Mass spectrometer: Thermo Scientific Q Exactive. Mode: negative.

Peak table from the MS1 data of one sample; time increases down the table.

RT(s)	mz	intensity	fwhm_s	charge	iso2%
182	149.045	7.6e4	8	-	-
182	171.958	7.0e4	11	-	-
182	199.061	6.5e4	8	-	-
182	229.108	6.3e4	19	-	-
182	133.014	5.4e4	8	-	-
182	215.104	5.1e4	9	-	-
182	185.045	5.0e4	14	-	-
182	145.062	4.4e4	9	-	-
183	216.099	3.4e5	7	-	-
183	206.010	3.0e5	12	-	-
183	171.066	2.8e5	11	-	-
183	349.081	1.8e5	7	1	-
183	319.094	1.5e5	11	-	-
183	181.014	1.3e5	7	-	-
183	173.057	1.1e5	8	-	-
183	200.020	9.6e4	6	-	-
183	116.044	8.6e4	45	-	-
183	114.020	8.2e4	68	-	-
183	278.070	7.1e4	7	-	-
183	250.068	6.4e4	7	-	-
183	249.098	6.3e4	6	-	-
183	131.054	6.1e4	9	-	-
183	180.981	6.0e4	10	-	-
183	130.059	5.4e4	45	-	-
183	279.094	5.4e4	5	-	-
183	108.029	4.7e4	8	-	-
183	163.061	4.6e4	9	-	-
183	156.030	4.3e4	6	-	-
183	139.051	4.3e4	9	-	-
183	250.039	4.2e4	5	-	-
183	155.035	4.1e4	41	-	-
183	215.129	4.0e4	13	-	-
183	206.049	3.8e4	5	-	-
183	127.051	3.7e4	9	-	-
183	249.022	3.7e5	6	-	-
183	116.035	2.9e5	12	-	-
183	231.098	2.5e5	6	-	-
183	252.055	2.0e5	6	-	-
183	106.981	1.3e5	9	-	-
183	259.073	1.3e5	13	-	-
183	203.056	1.2e5	9	-	-
183	184.958	1.1e5	6	-	-
183	233.103	1.0e5	36	-	-
183	238.088	1.0e5	5	-	-
183	238.091	8.5e4	5	-	-
183	173.093	6.9e4	6	-	-
183	475.189	6.3e4	4	-	-
183	126.020	5.3e4	13	-	-
183	169.050	4.4e4	79	-	-
183	235.082	4.4e4	6	-	-
183	158.020	4.3e4	5	-	-
183	215.067	4.0e4	6	-	-
183	227.092	3.6e4	14	-	-
184	337.044	4.0e5	5	1	-
184	305.045	3.8e5	5	1	-
184	125.007	3.4e5	8	-	-
184	99.006	3.2e5	15	-	-
184	105.019	2.9e5	9	-	-
184	157.051	2.1e5	18	-	-
184	219.087	2.0e5	8	-	-
184	350.109	2.0e5	6	-	-
184	265.083	1.8e5	6	-	-
184	227.937	1.7e5	7	-	-
184	125.004	1.7e5	6	-	-
184	144.030	1.7e5	9	-	-
184	360.071	1.5e5	5	-	-
184	154.966	1.3e5	6	-	-
184	299.092	1.1e5	5	-	-
184	201.040	1.1e5	6	-	-
184	217.072	1.1e5	9	-	-
184	263.113	1.1e5	5	-	-
184	191.020	1.0e5	21	-	-
184	217.108	1.0e5	21	-	-
184	127.077	1.0e5	11	-	-
184	221.067	9.5e4	6	-	-
184	215.056	8.5e4	6	-	-
184	179.056	8.4e4	7	-	-
184	111.947	7.4e4	8	-	-
184	199.038	6.8e4	9	-	-
184	97.029	6.2e4	75	-	-
184	181.029	6.1e4	8	-	-
184	199.134	5.0e4	152	-	-
184	229.072	5.0e4	10	-	-
184	168.981	5.0e4	5	-	-
184	157.014	4.8e4	5	-	-
184	245.066	4.4e4	8	-	-
184	333.043	4.2e4	2	-	-
184	230.103	4.0e4	13	-	-
184	266.081	3.8e4	6	-	-
184	182.046	3.8e4	6	-	-
184	170.046	3.4e4	4	-	-
185	122.976	3.4e5	10	-	-
185	201.077	2.0e5	13	-	-
185	238.039	2.0e5	5	-	-
185	231.087	1.3e5	21	-	-
185	203.092	1.2e5	17	-	-
185	527.133	1.2e5	7	-	-
185	143.035	1.1e5	22	-	-
185	81.953	8.5e4	4	-	-
185	201.113	8.5e4	15	-	-
185	349.038	5.7e4	6	-	-
185	231.081	5.5e4	5	-	-
185	142.051	5.5e4	32	-	-
185	172.025	5.5e4	8	-	-
185	247.082	5.4e4	9	-	-
185	177.040	5.3e4	15	-	-
185	209.012	5.1e4	6	-	-
185	246.005	5.1e4	12	-	-
185	164.000	4.7e4	11	-	-
185	166.018	4.5e4	6	-	-
185	80.965	4.4e4	8	-	-
185	251.018	3.8e4	4	-	-
185	76.970	3.8e4	47	-	-
185	228.088	3.6e4	6	-	-
185	141.092	3.6e4	62	-	-
185	137.987	3.5e4	10	-	-
185	187.061	3.8e5	11	1	-
185	140.035	3.3e5	7	-	-
185	184.025	2.2e5	7	-	-
185	150.023	1.2e5	7	-	-
185	93.035	9.4e4	130	-	-
185	182.009	7.9e4	12	-	-
185	213.077	7.4e4	56	-	-
185	220.028	7.0e4	6	-	-
185	261.098	6.7e4	9	-	-
185	231.124	5.3e4	22	-	-
185	252.018	4.9e4	6	-	-
185	273.098	4.9e4	8	-	-
185	171.011	4.4e4	3	-	-
185	233.067	3.9e4	8	-	-
185	319.140	3.8e4	17	-	-
185	95.952	3.5e4	5	-	-
186	123.964	3.9e5	6	-	-
186	143.071	3.6e5	195	-	-
186	96.045	2.5e5	7	-	-
186	96.960	1.9e5	8	-	-
186	99.009	1.9e5	40	-	-
186	94.030	1.2e5	12	-	-
186	124.991	1.0e5	10	-	-
186	236.976	9.5e4	8	-	-
186	182.997	5.5e4	7	-	-
186	210.008	5.0e4	5	-	-
186	194.997	4.3e4	5	-	-
186	259.007	4.1e4	5	-	-
186	158.009	2.4e5	6	-	-
186	202.072	1.9e5	8	-	-
186	254.034	1.7e5	6	-	-
186	86.025	1.1e5	11	-	-
186	191.056	8.5e4	12	-	-
186	100.040	6.7e4	13	-	-
186	113.036	3.6e4	27	-	-
187	175.061	3.3e5	13	-	-
187	136.892	1.7e5	9	-	-
187	199.097	1.5e5	182	-	-
187	135.895	6.6e4	8	-	-
188	71.013	3.9e5	10	-	-
188	144.958	2.5e5	3	-	-
188	95.980	4.4e4	35	-	-
188	115.921	3.6e4	38	-	-
188	348.087	3.1e5	9	-	-
188	138.971	1.5e5	11	-	-
189	173.045	2.5e5	17	-	-
189	292.011	6.3e4	9	-	-
189	96.962	3.7e4	10	-	-
190	99.045	1.9e5	26	-	-
190	82.030	1.7e5	66	-	-
190	118.023	7.1e4	13	-	-
190	166.996	1.0e5	9	-	-
190	229.992	7.0e4	6	-	-
190	307.140	4.4e4	67	-	-
190	113.989	4.0e4	63	-	-
190	137.072	3.5e4	103	-	-
191	83.001	6.9e4	39	-	-
191	167.071	4.9e4	71	-	-
191	120.987	4.5e4	39	-	-
191	257.103	3.7e4	58	-	-
192	156.001	1.1e5	70	-	-
192	299.201	7.6e4	47	-	-
192	131.084	2.0e5	36	-	-
192	92.928	3.7e4	14	-	-
193	114.936	2.9e5	38	-	-
193	136.017	5.2e4	149	-	-
193	241.156	4.2e4	24	-	-
193	188.046	3.6e4	23	-	-
194	156.005	5.2e4	54	-	-
194	242.078	5.0e4	22	-	-
194	158.127	3.8e4	74	-	-
194	283.164	3.7e4	24	-	-
195	293.176	1.3e5	108	-	-
195	312.172	8.6e4	46	-	-
195	226.012	6.2e4	31	-	-
195	298.156	4.0e4	36	-	-
195	375.202	3.7e4	34	-	-
195	265.075	1.5e5	72	-	-
195	181.966	9.5e4	41	-	-
195	205.160	6.9e4	60	-	-
195	180.033	5.8e4	35	-	-
195	241.217	5.0e4	64	-	-
195	80.917	4.5e4	70	-	-
195	190.108	3.5e4	26	-	-
195	245.139	3.4e4	37	-	-
196	87.045	2.1e5	41	-	-
196	119.947	6.4e4	17	-	-
196	236.096	3.9e4	34	-	-
196	226.075	9.4e4	24	-	-
197	126.056	2.1e5	178	-	-
197	171.139	2.0e5	94	-	-
197	339.200	6.6e4	40	-	-
197	211.134	4.8e4	92	-	-
197	303.233	4.4e4	56	-	-
198	325.184	3.4e5	55	-	-
198	199.170	2.6e5	81	-	-
198	242.176	1.3e5	78	-	-
198	459.327	7.6e4	39	1	-
198	269.212	5.7e4	104	-	-
198	131.071	2.1e5	53	-	-
198	149.061	4.9e4	152	-	-
198	294.094	3.7e4	27	-	-
198	153.092	3.4e4	51	-	-
199	129.092	1.2e5	85	-	-
199	170.080	4.1e4	35	-	-
199	83.001	5.5e4	14	-	-
199	196.011	5.3e4	30	-	-
199	131.043	4.1e4	15	-	-
199	166.984	3.5e4	38	-	-
200	297.243	8.6e4	43	-	-
200	156.998	8.2e4	43	-	-
200	326.188	6.7e4	42	-	-
200	226.996	5.2e4	22	-	-
200	402.359	4.0e4	50	-	-
200	192.105	3.9e4	30	-	-
200	163.024	3.6e4	33	-	-
200	172.958	3.5e4	43	-	-
200	256.236	2.3e5	78	-	-
200	101.061	2.0e5	81	-	-
200	151.040	1.9e5	183	-	-
200	227.202	9.1e4	87	-	-
200	271.228	4.7e4	56	-	-
202	155.108	4.4e4	47	-	-
202	156.060	3.9e4	77	-	-
202	129.075	3.8e4	36	-	-
202	200.174	3.6e4	59	-	-
202	158.072	4.9e4	157	-	-
203	284.267	1.6e5	72	-	-
203	281.248	9.2e4	59	-	-
203	83.049	5.1e4	18	-	-
203	131.139	3.6e4	15	-	-
203	297.153	2.2e5	60	-	-
203	239.087	1.0e5	21	-	-
203	430.390	7.5e4	64	-	-
203	363.202	3.7e4	38	-	-
203	252.074	3.5e4	61	-	-
204	136.991	4.7e4	79	-	-
205	140.964	1.6e5	21	-	-
205	185.155	6.2e4	77	-	-
205	141.071	1.7e5	16	-	-
205	243.124	8.0e4	84	-	-
205	142.925	4.4e4	34	-	-
205	322.069	3.8e4	26	-	-
206	139.076	4.6e4	46	-	-
206	123.964	1.0e5	8	-	-
206	384.088	7.6e4	22	-	-
206	301.217	7.3e4	46	-	-
206	206.942	5.8e4	83	-	-
207	319.094	5.2e4	22	-	-
207	362.106	4.2e4	21	-	-
208	239.060	5.8e4	102	-	-
208	79.957	2.0e5	5	-	-
209	186.104	2.2e5	181	-	-
209	117.929	5.8e4	59	-	-
209	181.135	7.5e4	81	-	-
209	282.084	3.5e4	22	-	-
210	83.050	5.2e4	5	-	-
212	140.994	7.6e4	36	-	-
212	121.073	3.5e4	74	-	-
213	141.071	1.8e5	5	-	-
213	124.052	1.5e5	2	-	-
213	277.084	3.6e4	28	-	-
214	230.047	6.9e4	26	-	-
214	213.186	4.5e4	86	-	-
215	143.108	2.4e5	104	-	-
215	257.139	4.5e4	72	-	-
215	157.123	3.5e5	101	-	-
215	158.939	2.6e5	70	-	-
215	105.046	4.5e4	97	-	-
215	204.942	4.4e4	58	-	-
215	250.145	4.0e4	88	-	-
216	115.077	2.6e5	101	1	-
216	161.936	6.4e4	34	-	-
217	159.939	1.7e5	52	-	-
217	164.058	9.8e4	18	-	-
219	141.070	1.9e5	8	-	-
219	139.998	3.6e4	65	-	-
220	83.049	5.5e4	9	-	-
222	165.034	2.5e5	32	-	-
223	130.040	2.0e5	13	-	-
224	269.964	3.5e4	34	-	-
225	181.009	5.3e4	45	-	-
226	130.135	2.5e5	3	-	-
226	141.071	1.8e5	3	-	-
226	123.989	5.4e4	38	-	-
226	131.013	4.1e4	48	-	-
227	121.032	7.8e4	3	-	-
227	83.001	6.7e4	5	-	-
227	233.155	8.1e4	158	-	-
228	310.996	6.6e4	29	-	-
228	78.919	3.7e4	43	-	-
228	251.071	1.9e5	55	-	-
229	123.963	4.0e5	5	-	-
229	243.010	1.8e5	180	-	-
229	96.960	3.7e4	5	-	-
230	83.050	3.9e4	20	-	-
230	151.061	7.6e4	127	-	-
231	273.000	7.5e4	22	-	-
231	521.033	6.3e4	11	-	-
231	564.997	4.3e4	18	-	-
231	115.007	3.5e4	71	-	-
231	122.025	8.9e4	103	-	-
231	81.953	7.4e4	12	-	-
231	543.015	5.4e4	11	-	-
232	103.004	2.7e5	49	-	-
232	150.023	1.4e5	9	-	-
232	499.051	6.8e4	7	-	-
232	188.056	1.2e5	32	-	-
232	396.018	3.8e4	12	-	-
232	337.044	3.6e4	9	-	-
233	125.007	3.7e5	14	-	-
233	125.004	1.6e5	14	-	-
233	106.981	1.2e5	12	-	-
233	119.050	6.4e4	30	-	-
234	140.964	1.8e5	6	-	-
234	111.947	7.7e4	12	-	-
234	163.040	7.6e4	48	-	-
234	137.987	5.3e4	16	-	-
234	83.001	4.8e4	4	-	-
234	114.936	2.7e5	8	-	-
234	164.035	2.5e5	44	-	-
234	195.051	2.2e5	77	-	-
234	187.003	4.7e4	11	-	-
235	176.093	3.2e5	30	-	-
235	130.135	1.6e5	8	-	-
235	187.072	5.5e4	11	-	-
235	418.000	1.1e5	19	-	-
235	182.922	6.0e4	14	-	-
235	120.018	5.2e4	14	-	-
235	353.007	4.1e4	29	-	-
235	91.030	3.6e4	80	-	-
236	141.070	2.4e5	8	-	-
236	124.991	1.3e5	14	-	-
236	105.961	7.1e4	155	-	-
236	327.063	5.8e4	24	-	-
236	208.025	5.0e4	27	-	-
237	119.934	5.0e4	14	-	-
238	138.020	3.4e5	179	-	-
238	179.989	3.8e4	35	-	-
238	140.963	2.3e5	10	-	-
240	78.919	3.5e4	23	-	-
241	211.000	1.6e5	36	-	-
242	114.936	2.8e5	7	-	-
242	83.001	5.1e4	14	-	-
243	148.906	1.2e5	19	-	-
243	130.135	9.0e4	13	-	-
243	262.070	7.5e4	42	-	-
244	182.922	8.9e4	8	-	-
244	83.050	3.6e4	5	-	-
246	376.968	3.8e4	49	-	-
246	148.906	1.3e5	5	-	-
247	246.003	4.7e4	43	-	-
247	182.921	9.2e4	4	-	-
250	182.921	9.6e4	4	-	-
250	121.032	9.5e4	24	-	-
250	83.050	3.8e4	5	-	-
251	140.964	2.7e5	15	-	-
251	168.013	1.8e5	30	-	-
251	123.947	3.8e4	7	-	-
252	118.969	3.5e4	17	-	-
252	167.016	8.0e4	28	-	-
253	148.906	1.5e5	5	-	-
254	114.936	3.2e5	11	-	-
255	226.019	5.9e4	26	-	-
256	222.016	2.5e5	40	-	-
256	116.032	1.5e5	11	-	-
256	221.800	3.7e4	15	-	-
256	114.936	3.1e5	3	-	-
257	124.051	1.9e5	7	-	-
257	116.112	1.7e5	6	-	-
257	182.921	1.3e5	7	-	-
258	151.023	5.9e4	23	-	-
259	123.858	5.0e4	6	-	-
260	125.855	3.8e4	6	-	-
260	118.030	3.5e4	145	-	-
261	253.031	7.3e4	31	-	-
261	141.071	2.8e5	20	-	-
261	166.014	2.4e5	44	-	-
261	426.198	3.9e4	20	-	-
262	106.041	1.4e5	10	-	-
262	210.016	8.5e4	22	-	-
262	118.969	3.8e4	19	-	-
263	116.031	2.9e5	4	-	-
263	123.963	2.8e5	4	-	-
